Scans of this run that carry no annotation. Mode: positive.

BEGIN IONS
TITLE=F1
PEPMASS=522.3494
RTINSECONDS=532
177.1213 26
212.2374 26
239.2350 79
267.1513 39
267.2705 45
268.2983 77
270.3170 67
271.3178 46
296.3253 95
300.3239 56
310.1067 26
328.3617 100
329.3548 26
356.3800 31
365.1711 44
370.4056 25
507.5721 25
520.5829 100
END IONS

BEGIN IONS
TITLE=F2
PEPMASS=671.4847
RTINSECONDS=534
209.1130 34
303.2227 13
317.2041 16
335.2154 27
359.2527 16
361.1994 13
391.2511 15
418.2656 30
431.2778 46
432.2794 31
487.3299 14
488.3377 19
501.3553 15
542.3967 49
583.3945 100
584.4005 30
653.4778 18
671.4821 44
END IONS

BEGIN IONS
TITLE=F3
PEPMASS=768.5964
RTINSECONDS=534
236.1478 47
412.2710 7
456.3663 16
474.3764 100
475.3779 27
476.3806 7
494.3471 13
512.3556 23
513.3600 9
680.5043 22
681.5035 8
732.5780 8
734.5914 58
735.5899 29
750.5868 62
751.5872 28
752.5917 13
768.5907 8
END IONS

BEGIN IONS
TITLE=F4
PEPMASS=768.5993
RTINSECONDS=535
144.1003 10
236.1467 61
456.3641 19
457.3725 10
474.3770 100
475.3845 24
494.3447 13
496.3606 13
512.3558 27
528.3895 10
680.5059 24
732.5781 14
734.5927 71
735.5969 28
736.5949 10
750.5869 71
751.5885 33
752.5898 10
END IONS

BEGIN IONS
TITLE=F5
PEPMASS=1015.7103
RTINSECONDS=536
335.2188 36
589.3667 34
643.3805 28
701.4477 28
723.4586 31
741.4557 34
742.4681 28
743.4639 35
755.4769 30
773.4788 30
781.4876 29
885.5660 43
887.5792 29
925.6123 100
926.6026 35
927.6146 49
1013.6842 64
1015.6954 92
END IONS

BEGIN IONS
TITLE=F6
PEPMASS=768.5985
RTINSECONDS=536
144.1010 9
236.1488 74
237.1504 11
456.3652 26
474.3757 100
475.3782 29
494.3492 13
496.3635 10
512.3545 28
513.3608 13
680.5123 14
732.5744 8
734.5889 68
735.5927 38
736.5945 11
750.5854 68
751.5916 25
752.5907 9
END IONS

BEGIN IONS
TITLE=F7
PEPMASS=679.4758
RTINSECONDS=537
109.1026 30
139.0395 7
161.1226 6
173.1152 7
177.1618 6
195.0992 25
229.1455 7
239.1260 6
277.2205 10
335.2553 5
336.2565 6
383.2414 14
507.3637 100
508.3105 6
508.3705 36
563.3871 6
676.4301 8
679.4678 7
END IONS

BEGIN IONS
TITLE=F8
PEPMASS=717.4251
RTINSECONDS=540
109.1049 11
175.1088 8
229.1446 11
277.2197 8
383.1366 10
423.2045 30
439.1959 8
479.2662 34
480.2688 7
587.2833 10
643.3574 85
644.3580 53
645.3605 13
669.4050 24
670.4109 11
684.4280 100
685.4297 53
686.4348 9
END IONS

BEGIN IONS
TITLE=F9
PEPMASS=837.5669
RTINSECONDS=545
217.1577 5
219.1779 5
361.2498 7
362.2575 6
363.2687 9
509.3435 5
566.4101 5
567.4170 100
568.4211 37
569.4257 10
583.4238 5
600.4152 10
715.5084 5
771.5712 23
772.5758 9
804.5687 13
805.5707 9
837.5700 8
END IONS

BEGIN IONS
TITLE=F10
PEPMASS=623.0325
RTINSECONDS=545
331.9526 9
333.9489 4
351.9610 7
353.9542 5
373.9648 4
391.9730 4
393.9724 18
413.9759 12
415.9724 12
455.9870 16
457.9845 7
475.9942 20
477.9888 36
540.0061 100
541.0074 11
558.0162 29
620.7063 28
623.0333 96
END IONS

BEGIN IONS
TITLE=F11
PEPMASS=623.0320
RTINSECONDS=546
287.9467 5
289.9437 8
290.9268 4
331.9534 12
351.9581 8
353.9540 5
393.9701 19
413.9764 15
415.9724 14
455.9861 18
457.9839 6
475.9944 21
477.9906 36
540.0055 100
541.0095 9
558.0175 32
620.7074 41
623.0329 85
END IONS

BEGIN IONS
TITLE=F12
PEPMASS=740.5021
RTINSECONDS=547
262.2550 42
474.3850 25
479.2353 18
500.3943 29
509.2537 17
527.2582 24
535.2987 53
565.3046 20
583.3182 25
591.3622 100
592.3563 35
639.3740 31
640.3867 18
647.4241 98
648.4209 43
695.4443 44
696.4468 24
738.6257 28
END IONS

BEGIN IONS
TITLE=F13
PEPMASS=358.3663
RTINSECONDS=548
102.0919 6
181.2041 6
198.2222 8
268.2975 6
282.3127 80
283.3141 24
284.3304 100
285.3347 48
354.4140 7
355.4141 46
356.4145 54
END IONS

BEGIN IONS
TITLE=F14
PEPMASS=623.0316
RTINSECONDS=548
289.9426 5
331.9542 11
351.9594 8
353.9548 5
393.9718 18
413.9749 12
415.9709 12
455.9892 16
457.9844 7
475.9931 21
477.9880 34
478.9945 5
540.0068 100
541.0090 11
558.0160 33
559.0186 5
620.7048 39
623.0324 92
END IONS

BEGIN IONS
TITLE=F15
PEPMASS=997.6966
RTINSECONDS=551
335.2175 29
557.3431 32
629.3593 57
630.3685 25
669.3916 81
739.4744 42
757.4793 38
763.4719 33
781.4798 100
782.4792 49
851.5578 39
852.5597 32
869.5572 30
870.5725 30
909.6027 87
910.6057 42
911.6263 36
997.6934 77
END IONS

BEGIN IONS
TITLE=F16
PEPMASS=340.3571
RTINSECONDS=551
100.0681 1
102.0929 2
109.1042 1
128.1016 1
145.1088 1
149.1142 1
163.1527 1
323.3185 1
338.3355 2
340.3550 100
END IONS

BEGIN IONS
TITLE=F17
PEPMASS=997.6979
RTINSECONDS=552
207.0994 42
335.2139 46
445.2563 48
629.3636 72
645.3932 54
669.4020 91
739.4822 64
740.4748 43
757.4760 42
781.4901 88
782.4893 44
851.5709 56
869.5796 79
870.5670 50
909.6055 81
910.6102 71
911.6311 50
997.6948 100
END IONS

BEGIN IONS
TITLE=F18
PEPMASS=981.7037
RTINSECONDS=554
335.2166 23
501.3495 24
669.4691 42
670.4686 18
723.4717 29
741.4987 43
742.4858 21
765.5191 19
781.5135 25
781.5843 20
805.5190 23
875.6026 29
876.6264 19
893.6139 100
894.6163 43
895.6251 28
963.6902 22
981.6987 55
END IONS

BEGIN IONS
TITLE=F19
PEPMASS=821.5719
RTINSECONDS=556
184.0717 16
219.1779 13
304.1779 12
305.1858 18
362.2556 10
363.2622 14
364.2790 8
509.3409 22
510.3484 10
511.3564 14
565.3981 9
566.4086 18
567.4177 100
568.4225 59
569.4253 13
788.5774 22
789.5521 9
821.5679 14
END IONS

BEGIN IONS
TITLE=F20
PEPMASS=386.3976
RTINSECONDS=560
149.1334 2
267.2700 6
282.3160 100
283.3174 17
284.3309 100
285.3334 21
286.3311 4
296.2923 2
300.3243 93
301.3258 18
324.3638 2
338.3762 3
339.3850 3
342.3629 2
368.3882 29
369.3888 4
383.4026 6
384.4079 5
END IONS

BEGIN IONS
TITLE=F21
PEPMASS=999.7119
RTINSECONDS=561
181.0460 18
240.0586 20
335.2183 33
599.3688 18
629.3612 26
669.3947 25
717.4577 19
763.4750 23
781.4890 56
782.4898 25
823.5344 42
825.5306 19
851.5655 19
893.6102 18
894.6116 19
911.6217 100
912.6263 51
999.7184 46
END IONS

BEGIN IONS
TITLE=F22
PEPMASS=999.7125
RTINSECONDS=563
335.2211 29
405.2256 24
557.3435 32
605.3591 26
629.3716 59
685.4659 32
699.4449 37
717.4547 24
739.4700 25
759.4909 24
781.4869 33
783.4958 47
851.5538 32
869.5815 25
871.5895 27
911.6213 50
912.6334 53
999.7064 100
END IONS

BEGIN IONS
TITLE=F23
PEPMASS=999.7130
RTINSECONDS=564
335.2191 32
589.3328 44
629.3618 75
630.3763 33
641.3654 45
687.4753 32
699.4473 41
723.4448 33
741.4573 100
742.4794 42
781.4877 37
783.4992 65
784.5074 42
869.5705 34
871.5895 48
911.6320 61
912.6356 38
999.7153 56
END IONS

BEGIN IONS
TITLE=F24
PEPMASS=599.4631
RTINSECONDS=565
123.1139 2
125.0819 3
131.0881 3
229.0912 2
231.1366 2
234.1151 2
277.1143 3
299.2014 4
317.2070 100
318.2106 22
321.2214 4
321.2498 3
499.3690 7
595.6827 2
596.6183 6
596.6956 7
597.4447 2
599.4621 72
END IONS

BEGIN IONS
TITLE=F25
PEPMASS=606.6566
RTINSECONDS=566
95.0861 3
107.0887 3
111.1124 2
149.1225 2
154.0569 2
267.2674 8
275.2034 2
277.2309 2
284.3269 5
296.3242 2
300.3242 2
310.3501 2
313.2834 3
324.3514 2
326.3820 2
591.6612 2
604.6532 5
606.6545 100
END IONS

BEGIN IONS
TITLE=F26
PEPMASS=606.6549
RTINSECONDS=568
147.1200 3
151.0393 2
159.1521 2
187.1445 2
209.0749 2
267.2662 8
270.3161 3
282.3119 4
284.3314 3
285.1195 2
340.3912 5
352.3915 8
551.3478 2
558.5272 2
591.6510 4
604.6238 5
604.6666 2
606.6542 100
END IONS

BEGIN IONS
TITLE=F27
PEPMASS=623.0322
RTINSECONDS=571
269.9365 6
289.9410 10
331.9539 15
351.9576 6
393.9698 18
395.9708 6
413.9791 10
415.9739 8
455.9896 20
457.9867 6
475.9909 22
477.9892 32
478.9890 5
540.0065 91
541.0119 8
558.0149 33
620.7073 90
623.0348 100
END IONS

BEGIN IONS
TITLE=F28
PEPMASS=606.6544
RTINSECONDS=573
105.0725 3
163.1516 3
173.1342 3
270.3146 3
296.3275 4
323.3286 3
340.3920 3
352.4010 7
383.1391 9
384.1420 2
439.2019 14
440.2049 2
441.2116 3
495.2633 26
496.2665 8
551.3270 7
604.6606 5
606.6525 100
END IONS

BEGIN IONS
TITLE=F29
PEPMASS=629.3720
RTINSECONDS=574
162.1004 1
183.0916 1
207.1301 1
235.0592 1
246.2312 1
247.2385 1
270.2863 1
273.2141 1
317.1988 1
321.2349 1
337.2773 1
441.2160 1
491.4433 1
614.4734 1
627.4320 1
627.4931 1
627.5445 1
629.3734 100
END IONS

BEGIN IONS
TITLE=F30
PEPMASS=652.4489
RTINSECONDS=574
327.0690 5
363.1653 3
383.1437 16
439.2026 42
440.2091 15
441.1983 4
495.2648 100
496.2676 35
497.2742 7
551.3276 75
552.3322 26
553.3378 10
607.3907 15
608.3951 14
648.7327 4
649.7361 18
650.4912 3
650.7271 4
END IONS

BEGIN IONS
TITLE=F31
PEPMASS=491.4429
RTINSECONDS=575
107.0549 3
111.0776 3
125.1322 3
163.1088 2
173.0845 3
179.1738 3
227.8080 2
242.2889 6
249.1344 4
284.3243 6
336.1874 3
488.3791 2
489.3128 3
489.4283 24
491.4426 100
END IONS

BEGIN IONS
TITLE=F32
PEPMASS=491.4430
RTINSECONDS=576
105.0759 7
125.0989 4
146.0988 4
163.0724 4
215.1620 5
231.1495 4
256.2483 4
282.3124 4
284.3266 5
310.2584 4
320.2985 4
421.2051 4
443.9763 6
488.3936 9
489.3578 4
489.4309 35
491.4430 100
END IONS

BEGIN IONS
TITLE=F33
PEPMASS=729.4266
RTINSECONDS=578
175.1122 6
201.1279 10
233.1539 19
234.1561 4
441.2161 12
497.2042 3
497.2774 100
498.2834 30
499.2841 5
729.4278 3
END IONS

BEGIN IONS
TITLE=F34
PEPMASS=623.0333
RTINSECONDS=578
291.9370 6
300.3253 9
329.9540 6
331.9543 9
349.9662 5
351.9600 8
393.9717 21
413.9776 12
415.9711 11
455.9879 14
457.9835 6
475.9895 16
477.9890 32
540.0046 68
541.0070 11
558.0221 25
620.7054 99
623.0322 100
END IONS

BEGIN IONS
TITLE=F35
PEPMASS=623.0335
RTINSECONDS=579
287.9458 8
289.9466 9
300.3224 7
331.9507 13
351.9582 13
393.9689 20
413.9816 10
415.9708 8
455.9857 17
457.9795 7
475.9910 15
477.9865 33
478.9785 8
540.0056 86
541.0055 8
558.0154 24
620.7080 94
623.0322 100
END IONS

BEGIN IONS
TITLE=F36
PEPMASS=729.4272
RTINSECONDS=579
109.1030 11
111.0792 8
158.0597 8
219.0119 9
233.1568 30
239.2427 9
282.2774 23
291.0289 10
441.2116 11
497.2789 100
498.2831 23
501.3538 19
597.4879 17
599.3324 21
600.3326 13
613.4785 19
614.4815 12
726.5925 8
END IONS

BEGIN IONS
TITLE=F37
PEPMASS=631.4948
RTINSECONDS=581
324.2102 2
362.1864 3
418.2487 20
419.2539 4
474.3122 100
475.3151 32
476.3181 4
530.3744 72
531.3790 27
532.3800 5
586.4368 38
587.4413 16
588.4451 3
END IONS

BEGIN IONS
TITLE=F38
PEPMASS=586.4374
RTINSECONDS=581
282.1628 2
306.1251 3
362.1890 14
363.1915 2
418.2493 40
419.2534 8
474.3124 100
475.3154 33
476.3192 6
530.3727 31
531.3790 10
532.3777 4
586.4392 8
END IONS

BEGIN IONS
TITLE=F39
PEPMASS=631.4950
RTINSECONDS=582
362.1908 4
363.1918 3
418.2462 24
419.2525 3
474.3115 100
475.3153 37
476.3170 4
530.3752 67
531.3764 18
532.3828 2
586.4365 32
587.4415 11
588.4462 3
END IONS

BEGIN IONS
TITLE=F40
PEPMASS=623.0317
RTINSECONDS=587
287.9492 6
300.3278 17
329.9565 6
331.9532 9
351.9635 7
393.9700 17
413.9783 12
415.9772 12
451.3508 6
455.9823 12
475.9970 19
477.9928 26
540.0048 72
541.0123 11
558.0175 22
620.6357 9
620.7048 100
623.0356 61
END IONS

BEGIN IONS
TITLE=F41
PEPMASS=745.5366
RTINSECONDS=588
247.1667 6
333.2052 8
335.2178 62
336.2227 12
433.3100 100
434.3071 21
435.3010 5
451.3174 5
497.2775 31
498.2808 7
505.3262 8
657.4520 21
658.4579 5
701.4229 6
727.5240 13
728.5370 5
743.4891 8
745.5416 60
END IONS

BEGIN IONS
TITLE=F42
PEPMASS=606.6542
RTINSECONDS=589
97.0992 3
135.0825 2
207.1092 2
267.2673 2
282.3180 2
284.3310 5
296.3305 9
298.3445 2
323.3359 5
340.3855 2
352.3897 4
590.6210 2
590.6525 2
591.6030 2
603.4882 4
604.6319 4
604.6636 3
606.6552 100
END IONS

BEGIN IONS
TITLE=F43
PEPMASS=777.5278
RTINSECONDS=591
433.3054 100
434.3124 28
435.3131 6
492.3225 36
493.3232 9
505.3271 20
506.3301 6
519.3434 6
524.3069 5
587.4097 6
605.4153 36
606.4281 14
615.4397 5
659.4367 5
660.4381 6
661.4439 7
662.4430 7
777.5256 17
END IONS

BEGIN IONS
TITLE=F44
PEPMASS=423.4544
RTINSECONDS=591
97.0992 74
100.0766 37
111.1175 86
112.0432 44
125.1360 35
129.1123 43
170.1920 46
200.2374 60
201.2437 45
267.2703 100
279.1274 47
284.3377 65
296.2895 46
298.3125 39
314.2834 39
321.1405 79
352.3572 89
370.3572 48
END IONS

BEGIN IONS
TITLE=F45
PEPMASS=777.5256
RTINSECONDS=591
195.0977 7
229.1521 6
307.1660 8
433.3048 100
434.3130 31
451.3508 4
492.3169 15
493.3212 10
505.3310 13
506.3447 4
510.3328 6
524.2995 6
587.4072 5
605.4170 59
606.4268 17
607.4165 6
661.4348 4
777.5330 13
END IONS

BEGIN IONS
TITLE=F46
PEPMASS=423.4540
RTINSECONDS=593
111.1132 64
125.1310 38
173.2093 46
200.2397 67
224.2322 50
242.2898 43
267.2644 50
283.2862 35
284.3008 38
284.3302 100
296.2927 54
298.3237 49
340.3939 36
352.3171 43
352.3530 87
370.3676 68
381.3828 34
403.2010 34
END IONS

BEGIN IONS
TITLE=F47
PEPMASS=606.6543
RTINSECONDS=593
177.0925 6
207.0960 4
237.1169 3
238.1043 2
284.3262 3
296.3307 5
297.3337 2
300.3338 2
323.3354 3
340.3932 3
352.3966 6
356.3938 2
369.1282 2
479.2620 3
603.4013 3
604.4975 2
604.6417 3
606.6534 100
END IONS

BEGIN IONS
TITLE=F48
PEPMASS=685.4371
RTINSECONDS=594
97.1063 2
133.1038 2
160.1172 2
235.1298 3
288.0935 2
313.2744 2
361.1565 2
417.3155 2
423.2150 2
486.4006 2
573.2968 2
574.3085 2
585.4830 2
629.3729 8
630.3705 7
631.3966 3
649.6776 2
685.4337 100
END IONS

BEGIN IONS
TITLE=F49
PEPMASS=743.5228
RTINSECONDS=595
247.1303 54
317.2035 21
335.2212 63
377.3232 41
431.2931 100
432.3008 31
433.3118 85
434.3166 32
490.3011 30
497.2798 51
498.2859 16
503.3105 18
655.4400 94
656.4349 48
657.4439 28
701.4363 23
725.5210 17
743.5325 31
END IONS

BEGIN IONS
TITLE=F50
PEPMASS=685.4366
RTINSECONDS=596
181.1025 2
239.1473 2
291.2744 2
375.3078 3
393.2980 2
417.3083 3
423.2118 4
441.2127 4
455.3630 2
573.3072 3
574.3143 4
609.5676 2
629.2933 2
629.3708 13
630.3810 7
667.5290 2
683.4261 2
685.4344 100
END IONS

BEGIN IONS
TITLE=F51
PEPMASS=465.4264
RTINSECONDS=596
150.1337 1
277.1829 1
297.2346 2
338.3714 1
340.3898 2
356.3484 1
356.3856 8
465.4279 100
END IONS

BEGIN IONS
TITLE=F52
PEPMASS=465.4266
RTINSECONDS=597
100.1165 1
123.0471 2
153.0932 1
171.0548 1
223.0995 1
240.2852 1
282.3206 1
296.3244 2
300.3232 2
313.2178 1
331.3352 1
338.3764 7
339.3857 2
340.3944 3
352.4015 1
356.3873 8
410.4747 1
465.4254 100
END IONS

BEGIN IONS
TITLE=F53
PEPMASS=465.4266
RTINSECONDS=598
214.2587 1
223.0682 1
239.2318 1
240.2679 1
242.2692 1
256.2936 1
284.3283 1
295.2365 1
297.2480 1
300.3208 1
338.3763 2
340.3936 2
356.3955 3
418.2211 1
450.4642 1
462.4960 1
463.3052 1
465.4275 100
END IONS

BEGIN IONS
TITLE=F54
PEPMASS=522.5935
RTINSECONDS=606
109.0964 2
137.1428 2
138.0910 3
239.2361 3
255.1213 2
256.3015 3
268.2993 4
270.3197 5
271.3174 6
282.3154 6
284.3295 7
296.3369 2
312.3535 5
328.3561 25
329.3538 8
356.3844 4
520.5849 5
522.5906 100
END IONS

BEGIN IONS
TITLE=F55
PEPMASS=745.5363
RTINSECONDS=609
247.1298 6
317.2061 3
335.2184 14
336.2206 3
433.3056 100
434.3079 27
435.3165 4
451.3151 3
492.3181 11
493.3257 5
505.3269 7
506.3289 3
657.4470 34
658.4506 17
659.4487 4
727.5219 5
728.5320 3
745.5315 9
END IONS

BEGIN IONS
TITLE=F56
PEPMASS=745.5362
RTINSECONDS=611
247.1303 4
317.2058 5
335.2196 16
336.2231 4
433.3066 100
434.3105 34
435.3116 5
492.3195 23
493.3219 6
505.3279 14
506.3310 6
519.3387 4
616.4473 16
617.4501 8
657.4487 22
658.4530 8
727.5241 6
745.5387 11
END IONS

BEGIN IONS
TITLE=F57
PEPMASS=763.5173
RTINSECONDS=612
97.0760 11
98.0657 2
101.0727 100
102.0740 5
102.1288 68
103.1336 5
104.1088 2
551.3248 2
607.3919 3
END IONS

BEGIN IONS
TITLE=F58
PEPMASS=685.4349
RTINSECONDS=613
685.4349 100
END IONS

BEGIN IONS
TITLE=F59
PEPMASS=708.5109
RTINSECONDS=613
363.1719 3
383.1481 3
439.1984 20
440.2078 7
495.2667 100
496.2692 30
497.2738 8
551.3322 94
552.3325 38
553.3317 3
607.3917 82
608.3073 3
608.3958 43
609.4008 6
663.3743 2
663.4558 40
664.4623 21
665.4713 3
END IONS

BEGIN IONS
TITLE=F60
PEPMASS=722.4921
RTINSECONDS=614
439.2032 9
440.2025 4
495.2653 44
496.2735 11
497.2674 3
551.3276 49
552.3312 22
553.3380 5
607.3914 31
608.3925 12
609.3960 3
663.4486 17
664.4518 5
685.3444 3
685.4330 100
686.4471 5
END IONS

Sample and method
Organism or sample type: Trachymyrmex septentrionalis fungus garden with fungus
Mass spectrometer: maXis
Extract: dichloromethane-methanol 2:1
Method: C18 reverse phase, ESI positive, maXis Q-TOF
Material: fungus garden
Strain: JKS1884
Title: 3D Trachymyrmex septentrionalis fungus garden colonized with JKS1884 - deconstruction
